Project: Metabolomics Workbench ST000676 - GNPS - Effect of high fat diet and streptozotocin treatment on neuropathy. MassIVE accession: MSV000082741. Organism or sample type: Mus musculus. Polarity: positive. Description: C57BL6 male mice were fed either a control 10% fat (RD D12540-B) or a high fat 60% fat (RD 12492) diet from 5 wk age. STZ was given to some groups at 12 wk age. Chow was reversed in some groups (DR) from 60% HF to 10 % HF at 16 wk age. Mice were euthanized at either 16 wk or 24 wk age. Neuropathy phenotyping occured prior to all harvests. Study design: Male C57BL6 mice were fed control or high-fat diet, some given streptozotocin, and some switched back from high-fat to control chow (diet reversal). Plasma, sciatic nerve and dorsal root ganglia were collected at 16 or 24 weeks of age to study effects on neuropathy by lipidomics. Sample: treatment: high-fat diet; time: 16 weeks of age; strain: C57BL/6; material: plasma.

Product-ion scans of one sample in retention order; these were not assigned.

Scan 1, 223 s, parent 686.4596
113.131; 0.02
149.022; 0.23
167.032; 0.06
205.084; 0.07
261.148; 0.03
279.157; 0.35
391.283; 1.00
408.308; 0.05
686.459; 0.06

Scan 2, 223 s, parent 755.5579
126.022; 0.04
337.252; 0.06
355.263; 0.05
462.265; 0.29
480.276; 1.00
498.288; 0.55
720.519; 0.02
738.530; 0.43
755.558; 0.52

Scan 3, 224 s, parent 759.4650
88.114; 0.01
128.018; 0.02
184.074; 0.04
217.158; 0.05
219.174; 0.26
220.097; 0.02
250.087; 0.01
260.165; 0.01
266.980; 0.04
306.115; 0.04
346.171; 0.02
369.274; 0.01
413.265; 0.01
468.211; 0.07
482.266; 0.02
482.296; 0.01
483.274; 0.03
484.289; 0.02
500.301; 0.01
501.276; 0.01
501.300; 0.01
502.281; 0.02
524.273; 0.25
616.187; 0.02
630.305; 0.05
630.335; 0.01
655.138; 0.01
686.372; 0.06
703.312; 0.04
742.396; 0.01
742.426; 0.02
742.450; 0.01
742.476; 0.01
742.527; 0.01
742.547; 0.02
759.465; 1.00

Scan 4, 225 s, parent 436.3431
57.074; 0.01
59.062; 0.02
71.088; 0.02
87.041; 0.01
88.109; 0.01
113.127; 0.02
149.022; 0.39
167.030; 0.08
212.102; 0.01
217.053; 0.03
261.044; 0.03
261.148; 0.04
279.164; 0.07
306.127; 0.02
353.220; 0.01
377.132; 0.06
391.284; 0.40
395.093; 0.02
419.286; 0.01
419.316; 0.04
419.357; 0.02
419.385; 0.01
436.341; 1.00

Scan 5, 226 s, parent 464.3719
71.086; 0.02
74.097; 0.37
149.022; 0.03
181.024; 0.09
279.158; 0.02
343.023; 0.04
423.319; 0.36
429.394; 0.03
431.086; 0.05
447.124; 0.07
447.287; 1.00
464.374; 0.52

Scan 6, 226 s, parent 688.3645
113.132; 0.05
149.022; 0.41
150.031; 0.16
151.029; 0.05
167.031; 0.10
168.035; 0.06
206.093; 0.06
207.083; 0.04
261.148; 0.06
262.148; 0.06
271.128; 0.08
279.158; 0.36
280.161; 0.46
281.163; 0.04
281.172; 0.10
298.101; 0.10
298.305; 0.08
369.355; 0.06
391.288; 0.74
392.284; 1.00
392.320; 0.11
393.286; 0.62
397.221; 0.15
411.215; 0.05
415.234; 0.04
431.228; 0.30
483.369; 0.07
551.291; 0.21
551.321; 0.05
586.183; 0.12
644.350; 0.05
653.509; 0.03
671.334; 0.57
671.378; 0.10
671.522; 0.07

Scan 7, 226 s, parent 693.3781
59.064; 0.03
301.143; 0.03
302.145; 0.05
303.149; 0.02
413.267; 0.06
414.270; 0.11
415.271; 0.10
633.169; 0.01
633.327; 0.01
691.178; 0.01
693.379; 1.00

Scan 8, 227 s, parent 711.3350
59.061; 0.05
59.073; 0.01
266.967; 0.01
266.981; 0.01
413.258; 0.05
432.224; 0.03
578.537; 0.01
616.165; 0.02
649.174; 0.01
651.121; 0.02
651.147; 0.01
651.235; 0.02
651.345; 0.03
651.374; 0.02
694.394; 0.02
711.334; 1.00

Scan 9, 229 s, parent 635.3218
59.061; 0.01
163.111; 0.02
215.137; 0.01
219.174; 0.05
241.193; 0.01
245.094; 0.01
271.207; 0.03
279.121; 0.02
297.128; 0.01
335.177; 0.01
356.775; 0.01
361.097; 0.02
370.356; 0.01
411.071; 0.02
467.134; 0.05
500.144; 0.01
500.167; 0.01
501.334; 0.01
523.204; 0.12
548.422; 0.01
557.113; 0.02
573.186; 0.02
573.212; 0.01
575.263; 0.01
575.320; 0.01
579.264; 0.22
589.181; 0.01
616.194; 0.01
617.152; 0.01
618.170; 0.06
618.194; 0.04
618.392; 0.01
618.455; 0.02
620.163; 0.02
635.327; 1.00

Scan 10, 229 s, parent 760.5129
148.004; 0.04
184.073; 0.02
219.172; 0.01
266.976; 0.01
267.987; 0.01
370.306; 0.01
376.255; 0.01
395.251; 0.01
484.251; 0.02
502.261; 0.15
520.269; 0.15
631.326; 0.01
636.846; 0.01
742.508; 0.04
743.382; 0.01
743.530; 0.01
760.512; 1.00

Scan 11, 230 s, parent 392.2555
57.072; 0.03
71.087; 0.04
113.133; 0.02
149.023; 1.00
150.027; 0.50
167.034; 0.14
168.037; 0.07
262.151; 0.02
279.159; 0.05
280.162; 0.08

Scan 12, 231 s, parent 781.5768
126.022; 0.04
184.072; 0.23
185.074; 0.04
337.255; 0.06
355.266; 0.05
391.296; 0.03
462.270; 0.25
464.281; 0.05
480.278; 1.00
498.288; 0.51
598.448; 0.03
719.270; 0.02
722.442; 0.03
746.509; 0.02
746.538; 0.04
764.548; 0.50

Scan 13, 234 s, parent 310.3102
72.082; 0.01
101.059; 0.01
142.122; 0.01
149.022; 0.03
205.082; 0.01
237.112; 0.01
250.178; 0.01
265.178; 0.01
279.158; 0.01
293.175; 0.10
310.310; 1.00

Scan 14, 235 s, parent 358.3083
88.115; 0.03
91.058; 0.03
102.133; 0.02
152.065; 0.04
165.073; 0.06
167.084; 0.05
228.091; 0.04
229.042; 0.03
234.921; 0.05
256.967; 0.15
322.311; 0.02
340.363; 0.07
341.092; 1.00
341.213; 0.04
341.244; 0.03
358.305; 0.69

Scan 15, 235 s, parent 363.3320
107.085; 0.03
128.951; 0.03
149.013; 0.04
149.043; 0.01
216.908; 0.01
242.937; 0.02
258.946; 0.05
280.914; 0.04
328.249; 0.03
363.330; 1.00

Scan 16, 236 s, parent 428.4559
88.113; 1.00
130.154; 0.07
184.071; 0.31
186.125; 0.04
341.089; 0.03
341.350; 0.67
375.360; 0.05
379.316; 0.09
393.248; 0.03
393.389; 0.07
410.385; 0.07
411.257; 0.04
411.381; 0.07
419.302; 0.04
428.455; 0.72

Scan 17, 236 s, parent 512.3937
111.114; 0.04
113.058; 0.04
133.087; 0.06
177.091; 0.02
181.092; 0.05
191.170; 0.04
209.227; 0.03
237.197; 0.06
317.314; 0.04
323.328; 0.06
327.205; 0.02
335.332; 0.08
363.330; 0.13
365.219; 0.03
379.361; 0.32
381.331; 0.03
389.342; 0.05
391.361; 0.03
407.338; 0.03
407.355; 0.12
421.365; 0.49
421.390; 0.13
423.392; 0.04
431.352; 0.12
433.368; 0.15
435.336; 0.07
449.357; 0.12
449.379; 0.09
467.358; 0.02
467.377; 0.12
477.354; 0.27
477.388; 0.08
477.454; 0.09
495.353; 0.10
495.377; 0.23
512.396; 1.00

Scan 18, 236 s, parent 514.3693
88.110; 0.06
88.125; 0.03
100.109; 0.04
111.111; 0.04
123.117; 0.06
128.952; 0.03
167.110; 0.02
201.104; 0.03
251.155; 0.04
295.188; 0.03
313.290; 0.14
329.202; 0.05
331.294; 0.25
331.311; 0.04
349.295; 0.05
349.313; 0.18
359.280; 0.21
367.318; 0.05
367.334; 0.03
377.291; 0.04
377.311; 0.20
381.364; 0.04
390.885; 0.04
391.308; 0.05
391.327; 0.14
409.326; 0.55
413.269; 1.00
419.360; 0.09
437.328; 0.28
469.363; 0.06
479.311; 0.09
479.342; 0.04
497.336; 0.23
497.361; 0.10
497.387; 0.03

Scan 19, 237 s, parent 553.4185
59.063; 0.09
163.119; 0.02
184.075; 0.01
187.069; 0.02
215.165; 0.01
275.112; 0.02
283.181; 0.02
301.135; 0.02
371.852; 0.01
413.266; 0.02
437.183; 0.02
477.230; 0.01
477.255; 0.02
493.240; 0.02
495.247; 0.08
517.482; 0.01
518.450; 0.02
553.423; 1.00

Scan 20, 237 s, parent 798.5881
149.023; 0.13
167.033; 0.04
261.147; 0.03
279.158; 0.07
391.284; 1.00
408.309; 0.04
780.551; 0.06

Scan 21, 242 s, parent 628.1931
73.049; 0.02
171.083; 0.02
207.033; 0.06
223.064; 0.18
241.076; 0.04
266.998; 0.15
281.054; 0.15
285.012; 0.03
297.087; 0.10
341.018; 0.13
350.340; 0.02
355.071; 0.81
371.103; 1.00
429.093; 0.15
445.121; 0.32
517.259; 0.06
593.140; 0.03
593.170; 0.05
611.164; 0.08
611.299; 0.13
611.415; 0.02
628.196; 0.93

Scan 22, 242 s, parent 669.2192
59.063; 0.09
203.143; 0.04
219.175; 1.00
279.094; 0.07
391.300; 0.03
413.269; 0.05
596.368; 0.29
596.405; 0.05
616.176; 0.18
633.168; 0.07
633.187; 0.02
652.329; 0.04
669.216; 0.40

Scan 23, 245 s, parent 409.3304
57.072; 0.01
71.088; 0.01
113.132; 0.01
114.137; 0.01
149.023; 0.31
150.027; 0.17
167.033; 0.04
168.036; 0.03
262.150; 0.01
279.158; 0.02
279.174; 0.01
280.163; 0.04
391.284; 0.01
391.384; 0.01
392.288; 0.30
409.327; 1.00

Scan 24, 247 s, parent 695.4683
219.174; 0.15
489.184; 0.02
580.537; 1.00
622.377; 0.02
636.164; 0.02
678.446; 0.10
695.470; 0.14

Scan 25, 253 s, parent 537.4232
59.063; 0.15
281.039; 0.01
282.043; 0.01
375.284; 0.01
385.293; 0.01
403.304; 0.01
477.303; 0.01
537.424; 1.00

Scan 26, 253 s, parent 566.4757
88.113; 0.24
135.116; 0.01
147.116; 0.02
159.111; 0.02
161.133; 0.01
259.245; 0.03
311.295; 0.03
369.350; 0.61
391.319; 0.01
479.370; 0.04
549.313; 0.04
549.352; 0.01
566.476; 1.00

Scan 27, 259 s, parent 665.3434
115.058; 0.01
119.085; 0.13
133.066; 0.09
220.117; 0.01
235.147; 0.04
237.164; 0.23
243.103; 0.01
249.124; 0.02
251.142; 0.01
259.098; 0.01
261.114; 0.01
279.119; 0.06
291.124; 0.01
307.114; 0.03
369.222; 0.01
370.350; 0.01
387.226; 0.01
395.184; 0.02
411.185; 0.10
413.193; 0.02
427.165; 0.01
429.193; 0.06
441.192; 0.06
531.282; 0.03
539.220; 0.01
545.238; 0.01
545.259; 0.04
561.324; 0.01
597.265; 0.01
603.434; 0.01
607.446; 0.02
630.494; 0.01
647.224; 0.01
648.381; 0.01
663.246; 0.01
665.346; 1.00

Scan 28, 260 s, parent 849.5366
163.109; 0.01
184.074; 0.04
213.092; 0.01
219.174; 0.03
413.266; 0.01
459.345; 0.01
514.214; 0.02
571.450; 0.01
590.212; 0.01
608.258; 0.16
664.322; 0.07
670.590; 0.01
702.370; 0.01
720.360; 0.01
720.391; 0.02
720.414; 0.01
776.429; 0.02
787.516; 0.01
789.222; 0.01
789.380; 0.01
789.435; 0.01
789.493; 0.01
790.457; 0.02
831.551; 0.01
831.571; 0.03
831.589; 0.01
832.427; 0.02
832.500; 0.01
846.832; 0.01
849.538; 1.00

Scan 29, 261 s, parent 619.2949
117.011; 0.02
229.101; 0.01
361.154; 0.01
417.225; 0.01
463.181; 0.01
507.161; 0.01
515.292; 0.01
519.239; 0.01
533.222; 0.03
560.164; 0.01
563.228; 0.04
589.289; 0.14
619.288; 1.00

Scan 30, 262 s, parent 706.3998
88.113; 0.13
102.126; 0.01
149.021; 0.01
301.135; 0.02
302.140; 0.01
316.191; 0.03
353.252; 0.01
369.364; 0.01
383.183; 0.01
409.254; 0.01
413.262; 0.06
427.282; 0.06
428.285; 0.04
428.314; 0.01
540.923; 0.01
582.807; 0.01
616.171; 0.01
618.368; 0.01
644.394; 0.03
645.220; 0.01
646.165; 0.06
646.296; 0.01
646.346; 0.01
653.432; 0.01
653.461; 0.03
660.122; 0.06
660.156; 0.02
671.390; 0.01
671.485; 0.02
688.905; 0.01
689.490; 0.04
689.527; 0.02
706.398; 1.00
